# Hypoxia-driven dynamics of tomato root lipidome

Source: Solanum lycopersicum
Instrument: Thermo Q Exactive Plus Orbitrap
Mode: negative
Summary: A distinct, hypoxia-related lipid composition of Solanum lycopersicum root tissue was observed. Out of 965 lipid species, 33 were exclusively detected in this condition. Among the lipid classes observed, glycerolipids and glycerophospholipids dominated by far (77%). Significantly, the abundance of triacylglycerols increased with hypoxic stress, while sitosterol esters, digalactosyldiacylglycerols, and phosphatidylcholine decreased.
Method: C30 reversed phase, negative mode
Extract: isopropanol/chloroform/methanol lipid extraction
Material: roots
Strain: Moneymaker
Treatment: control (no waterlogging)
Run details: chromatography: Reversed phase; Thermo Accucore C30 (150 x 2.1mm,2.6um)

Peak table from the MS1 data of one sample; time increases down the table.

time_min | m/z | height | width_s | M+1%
0.06 | 178.977 | 5.2e5 | 9 | -
0.06 | 154.973 | 3.7e5 | 39 | -
0.17 | 197.807 | 5.5e5 | 5 | -
0.17 | 195.810 | 4.0e5 | 5 | -
0.17 | 201.113 | 3.1e5 | 10 | -
0.17 | 199.804 | 2.7e5 | 10 | -
0.17 | 215.128 | 1.1e5 | 10 | -
0.17 | 247.118 | 8.4e4 | 5 | -
0.28 | 216.879 | 6.5e4 | 31 | -
0.30 | 162.892 | 2.2e5 | 44 | -
0.30 | 222.878 | 9.7e4 | 42 | -
0.30 | 230.956 | 9.5e4 | 43 | -
0.30 | 220.877 | 7.7e4 | 33 | -
0.30 | 219.878 | 7.1e4 | 28 | -
0.33 | 159.893 | 1.5e5 | 43 | -
0.33 | 156.894 | 1.3e5 | 48 | -
0.33 | 256.955 | 8.2e4 | 43 | -
0.33 | 161.893 | 8.1e4 | 46 | -
0.36 | 136.862 | 3.3e5 | 10 | -
0.36 | 146.922 | 2.1e5 | 20 | -
0.36 | 117.018 | 5.6e5 | 5 | -
0.36 | 201.113 | 5.3e5 | 5 | -
0.36 | 215.128 | 1.6e5 | 5 | -
0.36 | 213.113 | 1.0e5 | 5 | -
0.36 | 229.144 | 6.6e4 | 5 | -
0.42 | 160.841 | 1.6e5 | 10 | -
0.42 | 160.892 | 1.5e5 | 41 | -
0.42 | 174.828 | 8.2e4 | 17 | -
0.44 | 158.892 | 7.9e4 | 23 | -
0.44 | 246.852 | 5.4e4 | 34 | -
0.53 | 162.838 | 5.5e5 | 8 | 18
0.53 | 160.841 | 5.4e5 | 7 | -
0.53 | 209.833 | 4.5e5 | 7 | -
0.53 | 168.835 | 4.3e5 | 11 | -
0.53 | 199.804 | 4.1e5 | 8 | -
0.53 | 170.870 | 3.3e5 | 7 | -
0.53 | 229.920 | 2.6e5 | 11 | -
0.53 | 157.862 | 2.4e5 | 7 | -
0.53 | 219.862 | 2.0e5 | 8 | -
0.53 | 255.822 | 2.0e5 | 7 | -
0.53 | 180.899 | 1.9e5 | 11 | -
0.53 | 257.819 | 1.8e5 | 7 | -
0.53 | 194.103 | 1.8e5 | 20 | -
0.53 | 265.851 | 1.6e5 | 11 | -
0.53 | 122.893 | 1.6e5 | 7 | -
0.53 | 231.918 | 1.5e5 | 10 | -
0.53 | 283.856 | 1.5e5 | 11 | -
0.53 | 159.859 | 1.4e5 | 8 | -
0.53 | 134.874 | 1.3e5 | 11 | -
0.53 | 189.869 | 1.2e5 | 11 | -
0.53 | 258.916 | 1.2e5 | 10 | -
0.53 | 267.848 | 1.2e5 | 11 | -
0.53 | 203.844 | 1.1e5 | 11 | -
0.53 | 125.872 | 1.0e5 | 8 | -
0.53 | 213.873 | 9.3e4 | 13 | -
0.53 | 191.932 | 8.8e4 | 18 | -
0.53 | 103.919 | 8.3e4 | 15 | -
0.53 | 219.845 | 8.3e4 | 8 | -
0.53 | 238.858 | 8.2e4 | 10 | -
0.53 | 191.866 | 7.7e4 | 15 | -
0.53 | 273.827 | 7.7e4 | 13 | -
0.53 | 165.836 | 7.1e4 | 8 | -
0.53 | 136.908 | 6.8e4 | 15 | -
0.53 | 179.840 | 6.5e4 | 11 | -
0.53 | 275.824 | 6.4e4 | 11 | -
0.53 | 219.891 | 5.5e4 | 13 | -
0.53 | 194.853 | 5.4e4 | 37 | -
0.53 | 127.869 | 5.1e4 | 13 | -
0.61 | 128.974 | 9.5e4 | 41 | -
0.61 | 112.980 | 5.3e4 | 16 | -
0.63 | 136.862 | 4.4e5 | 10 | -
0.63 | 146.922 | 2.6e5 | 22 | -
0.63 | 188.932 | 2.3e5 | 5 | -
0.63 | 188.100 | 1.8e5 | 7 | -
0.63 | 189.931 | 1.6e5 | 7 | -
0.63 | 102.947 | 1.0e5 | 9 | -
0.63 | 112.998 | 7.0e4 | 38 | -
0.66 | 117.918 | 2.6e5 | 38 | -
0.69 | 142.928 | 4.3e5 | 7 | 6
0.69 | 190.921 | 1.4e5 | 13 | 16
0.69 | 187.926 | 6.3e4 | 13 | -
0.69 | 147.926 | 5.6e4 | 34 | -
0.72 | 119.923 | 1.0e5 | 10 | -
0.72 | 129.935 | 9.5e4 | 46 | -
0.73 | 113.925 | 5.3e5 | 15 | -
0.73 | 101.940 | 2.0e5 | 12 | -
0.73 | 200.858 | 1.6e5 | 10 | -
0.73 | 119.931 | 5.6e4 | 12 | -
0.75 | 101.932 | 2.7e5 | 15 | -
0.75 | 174.925 | 1.3e5 | 46 | -
0.76 | 199.850 | 2.6e5 | 10 | -
0.76 | 303.898 | 2.2e5 | 10 | 28
0.76 | 118.925 | 1.8e5 | 13 | -
0.76 | 342.855 | 1.5e5 | 34 | -
0.76 | 341.857 | 1.2e5 | 42 | -
0.76 | 332.826 | 7.7e4 | 43 | -
0.76 | 259.901 | 5.1e4 | 9 | -
0.78 | 133.922 | 4.5e5 | 15 | -
0.78 | 100.924 | 3.7e5 | 15 | 7
0.78 | 258.901 | 2.5e5 | 10 | -
0.78 | 130.928 | 1.7e5 | 20 | -
0.78 | 101.923 | 9.7e4 | 12 | -
0.78 | 160.934 | 8.6e4 | 10 | -
0.78 | 216.853 | 6.4e4 | 10 | -
0.78 | 200.851 | 6.4e4 | 12 | -
0.78 | 144.917 | 5.5e4 | 8 | -
0.79 | 239.949 | 5.9e4 | 3 | -
0.81 | 163.896 | 4.0e5 | 30 | -
0.81 | 117.935 | 3.6e5 | 12 | -
0.81 | 114.933 | 2.9e5 | 20 | -
0.81 | 117.918 | 2.9e5 | 5 | -
0.81 | 131.914 | 2.5e5 | 15 | -
0.81 | 205.839 | 2.4e5 | 3 | -
0.81 | 207.836 | 2.2e5 | 3 | -
0.81 | 197.807 | 1.3e5 | 3 | -
0.81 | 195.810 | 1.0e5 | 3 | -
0.83 | 135.894 | 2.1e5 | 4 | -
0.83 | 163.839 | 1.5e5 | 9 | -
0.83 | 173.868 | 1.0e5 | 7 | -
0.83 | 102.931 | 8.3e4 | 13 | -
0.86 | 132.867 | 3.7e5 | 9 | -
0.86 | 134.864 | 2.1e5 | 9 | -
0.88 | 321.146 | 5.4e5 | 13 | -
0.88 | 184.831 | 5.4e5 | 8 | -
0.88 | 325.093 | 5.3e5 | 10 | -
0.88 | 182.834 | 4.9e5 | 8 | -
0.88 | 191.019 | 4.8e5 | 11 | -
0.88 | 296.882 | 4.7e5 | 10 | -
0.88 | 168.857 | 4.7e5 | 6 | -
0.88 | 328.838 | 4.6e5 | 8 | -
0.88 | 244.877 | 4.6e5 | 8 | -
0.88 | 262.848 | 4.6e5 | 8 | -
0.88 | 338.867 | 4.6e5 | 8 | -
0.88 | 170.943 | 4.5e5 | 8 | -
0.88 | 202.891 | 4.3e5 | 10 | -
0.88 | 242.790 | 4.2e5 | 6 | -
0.88 | 385.114 | 4.1e5 | 11 | -
0.88 | 272.877 | 4.1e5 | 10 | -
0.88 | 166.860 | 4.0e5 | 8 | -
0.88 | 358.083 | 3.9e5 | 10 | -
0.88 | 364.096 | 3.8e5 | 8 | -
0.88 | 355.103 | 3.7e5 | 8 | -
0.88 | 157.050 | 3.7e5 | 16 | -
0.88 | 354.841 | 3.6e5 | 10 | -
0.88 | 316.723 | 3.6e5 | 6 | -
0.88 | 145.013 | 3.5e5 | 13 | -
0.88 | 348.101 | 3.5e5 | 8 | -
0.88 | 344.812 | 3.3e5 | 8 | -
0.88 | 276.825 | 3.3e5 | 8 | -
0.88 | 250.822 | 3.2e5 | 6 | -
0.88 | 226.816 | 3.2e5 | 6 | -
0.88 | 252.819 | 3.2e5 | 8 | -
0.88 | 210.982 | 3.2e5 | 11 | -
0.88 | 455.169 | 3.2e5 | 10 | -
0.88 | 261.134 | 3.1e5 | 14 | -
0.88 | 278.822 | 3.1e5 | 8 | -
0.88 | 453.153 | 3.1e5 | 10 | -
0.88 | 248.960 | 3.0e5 | 9 | -
0.88 | 246.874 | 2.9e5 | 8 | -
0.88 | 150.885 | 2.9e5 | 6 | -
0.88 | 346.809 | 2.9e5 | 8 | -
0.88 | 152.883 | 2.9e5 | 6 | -
0.88 | 483.200 | 2.9e5 | 10 | -
0.88 | 288.851 | 2.7e5 | 10 | -
0.88 | 330.835 | 2.7e5 | 8 | -
0.88 | 348.054 | 2.7e5 | 6 | -
0.88 | 234.848 | 2.7e5 | 6 | -
0.88 | 256.903 | 2.7e5 | 8 | -
0.88 | 318.809 | 2.6e5 | 6 | -
0.88 | 244.787 | 2.6e5 | 6 | -
0.88 | 348.896 | 2.5e5 | 8 | -
0.88 | 228.993 | 2.5e5 | 11 | -
0.88 | 192.863 | 2.5e5 | 6 | -
0.88 | 176.888 | 2.4e5 | 8 | -
0.88 | 322.893 | 2.4e5 | 6 | -
0.88 | 601.228 | 2.4e5 | 8 | -
0.88 | 188.915 | 2.3e5 | 8 | -
0.88 | 441.171 | 2.3e5 | 8 | -
0.88 | 268.793 | 2.2e5 | 6 | -
0.88 | 335.099 | 2.2e5 | 10 | -
0.88 | 204.889 | 2.1e5 | 8 | -
0.88 | 237.025 | 2.1e5 | 10 | -
0.88 | 326.752 | 2.0e5 | 6 | -
0.88 | 411.143 | 2.0e5 | 8 | -
0.88 | 374.125 | 2.0e5 | 11 | -
0.88 | 495.199 | 2.0e5 | 8 | -
0.88 | 419.157 | 2.0e5 | 13 | -
0.88 | 186.828 | 2.0e5 | 6 | -
0.88 | 421.091 | 1.9e5 | 6 | -
0.88 | 213.963 | 1.9e5 | 8 | -
0.88 | 332.922 | 1.9e5 | 6 | -
0.88 | 481.184 | 1.8e5 | 8 | -
0.88 | 230.030 | 1.8e5 | 6 | -
0.88 | 653.302 | 1.8e5 | 13 | -
0.88 | 340.864 | 1.7e5 | 6 | -
0.88 | 457.167 | 1.7e5 | 8 | -
0.88 | 351.131 | 1.5e5 | 6 | -
0.88 | 160.915 | 1.4e5 | 9 | -
0.88 | 367.116 | 1.4e5 | 8 | -
0.88 | 565.192 | 1.4e5 | 11 | -
0.88 | 366.093 | 1.4e5 | 6 | -
0.88 | 228.903 | 1.3e5 | 8 | -
0.88 | 395.111 | 1.3e5 | 6 | -
0.88 | 178.886 | 1.2e5 | 6 | -
0.88 | 314.862 | 1.2e5 | 8 | -
0.88 | 298.880 | 1.2e5 | 8 | -
0.88 | 213.015 | 1.1e5 | 8 | -
0.88 | 198.944 | 9.3e4 | 8 | -
0.91 | 439.174 | 5.1e5 | 11 | -
0.91 | 463.183 | 5.1e5 | 13 | -
0.91 | 111.007 | 5.0e5 | 13 | -
0.91 | 286.854 | 4.8e5 | 10 | -
0.91 | 369.132 | 3.6e5 | 11 | -
0.91 | 437.203 | 3.5e5 | 13 | -
0.91 | 425.159 | 3.4e5 | 11 | -
0.91 | 421.173 | 3.2e5 | 13 | -
0.91 | 238.931 | 2.8e5 | 8 | -
0.91 | 467.204 | 2.5e5 | 10 | -
0.91 | 405.141 | 2.5e5 | 11 | -
0.91 | 364.870 | 2.4e5 | 8 | -
0.91 | 356.838 | 2.1e5 | 8 | -
0.91 | 122.925 | 2.0e5 | 8 | -
0.91 | 248.093 | 1.9e5 | 6 | -
0.91 | 427.174 | 1.8e5 | 10 | -
0.91 | 257.089 | 1.7e5 | 10 | -
0.91 | 215.032 | 1.7e5 | 8 | -
0.91 | 559.217 | 1.7e5 | 8 | -
0.91 | 112.981 | 1.7e5 | 38 | -
0.91 | 439.138 | 1.6e5 | 6 | -
0.91 | 381.132 | 1.6e5 | 6 | -
0.91 | 179.055 | 1.5e5 | 11 | -
0.91 | 296.082 | 1.4e5 | 8 | -
0.91 | 265.057 | 1.2e5 | 6 | -
0.91 | 250.057 | 1.2e5 | 6 | -
0.91 | 385.127 | 1.0e5 | 8 | -
0.91 | 339.233 | 9.4e4 | 6 | -
0.94 | 186.113 | 3.7e5 | 16 | -
0.94 | 309.119 | 2.1e5 | 11 | -
0.94 | 225.061 | 2.0e5 | 16 | -
0.94 | 451.183 | 1.9e5 | 11 | -
0.94 | 214.919 | 1.6e5 | 11 | -
0.94 | 183.897 | 1.4e5 | 10 | -
0.94 | 427.156 | 1.3e5 | 8 | -
0.94 | 375.130 | 1.2e5 | 8 | -
0.96 | 365.136 | 3.9e5 | 10 | -
0.96 | 433.172 | 3.2e5 | 13 | -
0.96 | 358.130 | 3.0e5 | 14 | -
0.96 | 377.146 | 2.7e5 | 11 | -
0.96 | 375.167 | 2.6e5 | 11 | -
0.96 | 391.162 | 2.4e5 | 13 | -
0.96 | 196.024 | 2.3e5 | 10 | -
0.96 | 305.124 | 2.3e5 | 10 | -
0.96 | 172.024 | 2.1e5 | 13 | -
0.96 | 461.203 | 2.0e5 | 13 | -
0.96 | 549.255 | 1.9e5 | 13 | -
0.96 | 521.224 | 1.8e5 | 13 | -
0.96 | 255.090 | 1.7e5 | 6 | -
0.96 | 154.050 | 1.7e5 | 13 | -
0.96 | 363.130 | 1.6e5 | 11 | -
0.96 | 469.221 | 1.6e5 | 10 | -
0.96 | 295.096 | 1.5e5 | 10 | -
0.96 | 137.034 | 1.5e5 | 13 | -
0.96 | 401.182 | 1.4e5 | 13 | -
0.96 | 335.162 | 1.4e5 | 10 | -
0.96 | 515.174 | 1.4e5 | 14 | -
0.96 | 451.219 | 1.3e5 | 10 | -
0.96 | 321.111 | 1.3e5 | 10 | -
0.96 | 115.002 | 1.2e5 | 11 | -
0.96 | 423.143 | 1.2e5 | 6 | -
0.96 | 165.018 | 1.1e5 | 16 | -
0.96 | 517.191 | 1.0e5 | 16 | -
0.96 | 159.029 | 9.6e4 | 16 | -
0.96 | 333.112 | 7.9e4 | 13 | -
0.99 | 477.234 | 5.4e5 | 13 | 24
0.99 | 149.023 | 5.2e5 | 8 | -
0.99 | 289.129 | 5.1e5 | 10 | -
0.99 | 303.109 | 5.0e5 | 10 | -
0.99 | 479.250 | 4.6e5 | 11 | -
0.99 | 177.018 | 4.3e5 | 8 | -
0.99 | 201.076 | 4.3e5 | 13 | -
0.99 | 229.108 | 4.3e5 | 8 | -
0.99 | 507.245 | 3.9e5 | 14 | -
0.99 | 163.024 | 3.9e5 | 18 | -
0.99 | 337.151 | 3.7e5 | 13 | -
0.99 | 505.229 | 3.6e5 | 13 | -
0.99 | 491.213 | 3.5e5 | 14 | -
0.99 | 265.119 | 3.5e5 | 10 | -
0.99 | 301.072 | 3.4e5 | 13 | -
0.99 | 241.108 | 3.4e5 | 10 | -
0.99 | 117.018 | 3.3e5 | 14 | -
0.99 | 278.088 | 3.2e5 | 10 | -
0.99 | 203.092 | 3.2e5 | 8 | -
0.99 | 207.066 | 3.1e5 | 10 | -
0.99 | 147.065 | 3.1e5 | 13 | -
0.99 | 231.087 | 2.8e5 | 11 | -
0.99 | 214.144 | 2.7e5 | 11 | -
0.99 | 113.023 | 2.7e5 | 23 | -
0.99 | 293.080 | 2.7e5 | 8 | -
0.99 | 331.140 | 2.7e5 | 11 | -
0.99 | 167.034 | 2.7e5 | 13 | -
0.99 | 307.095 | 2.6e5 | 10 | -
0.99 | 463.219 | 2.6e5 | 13 | -
0.99 | 343.140 | 2.5e5 | 11 | -
0.99 | 247.082 | 2.4e5 | 8 | -
0.99 | 279.100 | 2.4e5 | 8 | -
0.99 | 301.120 | 2.4e5 | 13 | -
0.99 | 287.114 | 2.4e5 | 8 | -
0.99 | 319.132 | 2.4e5 | 10 | -
0.99 | 239.105 | 2.3e5 | 5 | -
0.99 | 249.061 | 2.2e5 | 13 | -
0.99 | 247.119 | 2.2e5 | 10 | -
0.99 | 193.050 | 2.2e5 | 8 | -
0.99 | 449.168 | 2.1e5 | 10 | -
0.99 | 475.219 | 2.1e5 | 14 | -
0.99 | 431.192 | 2.1e5 | 14 | -
0.99 | 445.172 | 2.1e5 | 13 | -
0.99 | 203.055 | 2.0e5 | 11 | -
0.99 | 535.275 | 2.0e5 | 11 | -
0.99 | 161.081 | 2.0e5 | 6 | -
0.99 | 299.114 | 1.9e5 | 6 | -
0.99 | 268.059 | 1.9e5 | 6 | -
0.99 | 189.076 | 1.9e5 | 8 | -
0.99 | 183.065 | 1.9e5 | 13 | -
0.99 | 351.122 | 1.9e5 | 11 | -
0.99 | 389.182 | 1.9e5 | 13 | -
0.99 | 335.127 | 1.9e5 | 8 | -
0.99 | 154.013 | 1.9e5 | 13 | -
0.99 | 477.198 | 1.8e5 | 11 | -
0.99 | 263.114 | 1.8e5 | 11 | -
0.99 | 361.151 | 1.8e5 | 13 | -
0.99 | 419.193 | 1.8e5 | 13 | -
0.99 | 507.208 | 1.7e5 | 13 | -
0.99 | 417.213 | 1.6e5 | 13 | -
0.99 | 333.193 | 1.6e5 | 16 | -
0.99 | 651.287 | 1.6e5 | 14 | -
0.99 | 209.045 | 1.6e5 | 11 | -
0.99 | 433.208 | 1.6e5 | 11 | -
0.99 | 359.172 | 1.5e5 | 13 | -
0.99 | 233.103 | 1.5e5 | 14 | -
0.99 | 615.243 | 1.5e5 | 8 | -
0.99 | 403.198 | 1.5e5 | 13 | -
0.99 | 383.148 | 1.5e5 | 10 | -
0.99 | 275.150 | 1.4e5 | 13 | -
0.99 | 371.137 | 1.4e5 | 16 | -
0.99 | 225.077 | 1.3e5 | 13 | -
0.99 | 237.076 | 1.3e5 | 10 | -
0.99 | 164.034 | 1.3e5 | 13 | -
0.99 | 389.146 | 1.3e5 | 10 | -
0.99 | 385.187 | 1.3e5 | 10 | -
0.99 | 359.134 | 1.3e5 | 14 | -
0.99 | 489.234 | 1.3e5 | 8 | -
0.99 | 169.050 | 1.2e5 | 19 | -
0.99 | 291.135 | 1.1e5 | 11 | -
0.99 | 373.150 | 1.1e5 | 14 | -
0.99 | 547.238 | 1.1e5 | 10 | -
0.99 | 495.245 | 1.1e5 | 10 | -
1.02 | 611.256 | 5.5e5 | 13 | 37
1.02 | 158.977 | 5.4e5 | 6 | -
1.02 | 215.092 | 5.2e5 | 8 | -
1.02 | 213.113 | 5.0e5 | 11 | -
1.02 | 197.081 | 4.9e5 | 11 | -
1.02 | 569.245 | 4.9e5 | 8 | 28
1.02 | 175.097 | 4.8e5 | 10 | -
1.02 | 583.261 | 4.7e5 | 8 | 31
1.02 | 625.271 | 4.7e5 | 10 | 29
1.02 | 257.139 | 4.7e5 | 10 | -
1.02 | 479.214 | 4.3e5 | 14 | -
1.02 | 157.086 | 4.3e5 | 10 | -
1.02 | 165.055 | 4.3e5 | 10 | -
1.02 | 285.134 | 3.9e5 | 10 | -
1.02 | 283.155 | 3.9e5 | 16 | -
1.02 | 301.166 | 3.6e5 | 13 | -
1.02 | 155.070 | 3.6e5 | 10 | -
1.02 | 238.072 | 3.5e5 | 13 | -
1.02 | 323.186 | 3.5e5 | 10 | -
1.02 | 117.054 | 3.4e5 | 11 | -
1.02 | 393.178 | 3.4e5 | 13 | -
1.02 | 285.171 | 3.4e5 | 14 | -
1.02 | 341.197 | 3.3e5 | 10 | -
1.02 | 261.098 | 3.2e5 | 11 | -
1.02 | 347.171 | 3.2e5 | 10 | -
1.02 | 307.155 | 3.2e5 | 10 | -
1.02 | 271.119 | 3.2e5 | 8 | -
1.02 | 143.070 | 3.1e5 | 10 | -
1.02 | 213.076 | 3.0e5 | 8 | -
1.02 | 209.081 | 3.0e5 | 8 | -
1.02 | 345.156 | 3.0e5 | 19 | -
1.02 | 273.135 | 2.9e5 | 10 | -
1.02 | 179.034 | 2.9e5 | 8 | -
1.02 | 245.139 | 2.9e5 | 11 | -
1.02 | 259.119 | 2.7e5 | 10 | -
1.02 | 245.103 | 2.7e5 | 8 | -
1.02 | 253.108 | 2.7e5 | 6 | -
1.02 | 271.155 | 2.7e5 | 10 | -
1.02 | 331.122 | 2.6e5 | 10 | -
1.02 | 273.090 | 2.6e5 | 11 | -
1.02 | 275.114 | 2.6e5 | 11 | -
1.02 | 273.098 | 2.5e5 | 11 | -
1.02 | 313.129 | 2.4e5 | 13 | -
1.02 | 243.087 | 2.4e5 | 13 | -
